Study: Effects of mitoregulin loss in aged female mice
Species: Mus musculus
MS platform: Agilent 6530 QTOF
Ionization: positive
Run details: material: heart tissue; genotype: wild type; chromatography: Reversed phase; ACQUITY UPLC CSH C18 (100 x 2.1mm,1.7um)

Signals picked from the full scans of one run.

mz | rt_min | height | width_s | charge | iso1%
867.794 | 14.69 | 1.4e4 | 5 | 1 | 67
923.820 | 14.69 | 7.4e3 | 3 | 1 | 89
1078.980 | 14.69 | 6.9e3 | 9 | 1 | 74
1092.997 | 14.69 | 6.0e3 | 4 | 1 | 76
897.798 | 14.69 | 4.2e3 | 6 | - | -
819.793 | 14.69 | 2.7e3 | 6 | 1 | 66
1102.972 | 14.69 | 2.5e3 | 6 | 1 | 80
815.740 | 14.69 | 2.4e3 | 4 | 1 | 64
1112.998 | 14.69 | 2.2e3 | 9 | 1 | 67
1116.997 | 14.69 | 1.9e3 | 7 | 1 | 81
1200.102 | 14.69 | 1.6e3 | 6 | - | -
752.569 | 14.69 | 1.6e3 | 34 | - | -
794.796 | 14.70 | 4.7e3 | 4 | 1 | 49
1104.997 | 14.70 | 3.4e3 | 4 | 1 | 70
845.805 | 14.70 | 2.7e3 | 5 | 1 | 74
871.805 | 14.70 | 2.4e3 | 6 | - | -
818.800 | 14.70 | 2.4e3 | 5 | - | -
807.580 | 14.70 | 1.6e3 | 31 | - | -
844.800 | 14.72 | 2.0e3 | 7 | - | -
664.457 | 14.72 | 1.7e3 | 28 | - | -
996.903 | 14.73 | 1.3e4 | 8 | 1 | 67
1048.966 | 14.73 | 1.1e4 | 6 | 1 | 80
1061.956 | 14.73 | 6.9e3 | 8 | - | -
1074.984 | 14.73 | 6.6e3 | 6 | 1 | 70
1211.121 | 14.73 | 2.3e3 | 10 | 1 | 92
1047.930 | 14.73 | 2.2e3 | 9 | - | -
829.752 | 14.73 | 1.7e3 | 18 | - | -
911.833 | 14.74 | 1.2e4 | 6 | - | -
1022.938 | 14.74 | 1.1e4 | 4 | - | -
1090.940 | 14.74 | 8.2e3 | 3 | 1 | 80
1020.912 | 14.74 | 7.5e3 | 10 | 1 | 85
1179.039 | 14.74 | 4.1e3 | 6 | 1 | 72
1086.974 | 14.74 | 3.7e3 | 6 | 1 | 71
1101.000 | 14.74 | 3.5e3 | 6 | 1 | 67
963.854 | 14.75 | 2.3e4 | 4 | - | -
881.839 | 14.75 | 2.0e4 | 5 | - | -
937.834 | 14.75 | 1.9e4 | 4 | - | -
850.808 | 14.75 | 8.1e3 | 6 | 1 | 65
950.904 | 14.75 | 7.4e3 | 3 | - | -
979.866 | 14.75 | 4.3e3 | 6 | - | -
885.805 | 14.75 | 3.0e3 | 5 | - | -
1153.045 | 14.75 | 2.5e3 | 4 | - | -
825.788 | 14.75 | 2.3e3 | 6 | - | -
1154.030 | 14.75 | 2.3e3 | 4 | - | -
1060.960 | 14.76 | 9.9e3 | 8 | - | -
764.579 | 14.76 | 9.5e3 | 31 | - | -
978.920 | 14.76 | 8.0e3 | 7 | - | -
882.830 | 14.76 | 7.5e3 | 13 | - | -
855.762 | 14.76 | 2.7e3 | 14 | - | -
792.564 | 14.76 | 2.0e3 | 31 | - | -
1297.200 | 14.76 | 2.0e3 | 7 | 1 | 104
284.179 | 14.76 | 1.8e3 | 17 | - | -
1068.994 | 14.78 | 2.3e4 | 6 | 1 | 80
1050.980 | 14.78 | 1.2e4 | 9 | 1 | 74
1024.963 | 14.78 | 1.1e4 | 6 | 1 | 62
858.829 | 14.78 | 6.4e3 | 5 | 1 | 58
1005.945 | 14.78 | 5.1e3 | 6 | - | -
834.607 | 14.78 | 3.7e3 | 32 | 1 | 60
806.575 | 14.78 | 3.2e3 | 31 | - | -
1093.991 | 14.78 | 2.9e3 | 4 | - | -
1115.017 | 14.78 | 2.2e3 | 10 | 1 | 84
1216.129 | 14.78 | 1.9e3 | 8 | 1 | 69
832.816 | 14.79 | 5.7e3 | 5 | 1 | 61
344.230 | 14.79 | 5.6e3 | 32 | - | -
256.176 | 14.79 | 4.3e3 | 23 | - | -
476.320 | 14.79 | 1.7e3 | 27 | - | -
807.782 | 14.79 | 1.6e3 | 11 | - | -
647.463 | 14.80 | 9.9e3 | 28 | 1 | 47
894.849 | 14.80 | 7.0e3 | 6 | - | -
1080.996 | 14.80 | 6.1e3 | 9 | 1 | 74
1095.008 | 14.80 | 5.8e3 | 8 | 1 | 73
765.582 | 14.80 | 5.2e3 | 31 | 1 | 36
952.873 | 14.80 | 4.9e3 | 4 | - | -
549.510 | 14.80 | 4.5e3 | 28 | - | -
1119.013 | 14.80 | 3.5e3 | 11 | 1 | 69
884.819 | 14.80 | 3.2e3 | 8 | - | -
843.766 | 14.80 | 2.8e3 | 13 | 1 | 62
998.935 | 14.81 | 1.5e4 | 9 | - | -
895.822 | 14.81 | 1.0e4 | 4 | 1 | 77
919.876 | 14.81 | 8.9e3 | 4 | - | -
870.792 | 14.81 | 4.7e3 | 5 | 1 | 70
1107.009 | 14.81 | 4.5e3 | 9 | 1 | 71
847.820 | 14.81 | 4.2e3 | 3 | - | -
1181.055 | 14.81 | 4.0e3 | 6 | 1 | 73
1121.028 | 14.81 | 4.0e3 | 9 | 1 | 68
565.560 | 14.81 | 3.2e3 | 6 | 1 | 38
824.780 | 14.81 | 3.2e3 | 9 | - | -
885.819 | 14.81 | 3.0e3 | 5 | - | -
821.794 | 14.81 | 2.7e3 | 4 | 1 | 80
1192.130 | 14.81 | 2.2e3 | 3 | - | -
591.574 | 14.81 | 2.0e3 | 4 | - | -
1026.980 | 14.82 | 1.6e4 | 6 | 1 | 70
898.793 | 14.82 | 9.3e3 | 29 | 1 | 66
873.814 | 14.82 | 3.5e3 | 3 | - | -
492.407 | 14.82 | 3.2e3 | 30 | - | -
332.165 | 14.82 | 3.1e3 | 23 | - | -
565.564 | 14.82 | 2.2e3 | 10 | 1 | 55
1207.061 | 14.82 | 1.9e3 | 5 | 1 | 79
912.856 | 14.83 | 1.7e4 | 4 | 1 | 69
1062.966 | 14.83 | 1.2e4 | 9 | 1 | 73
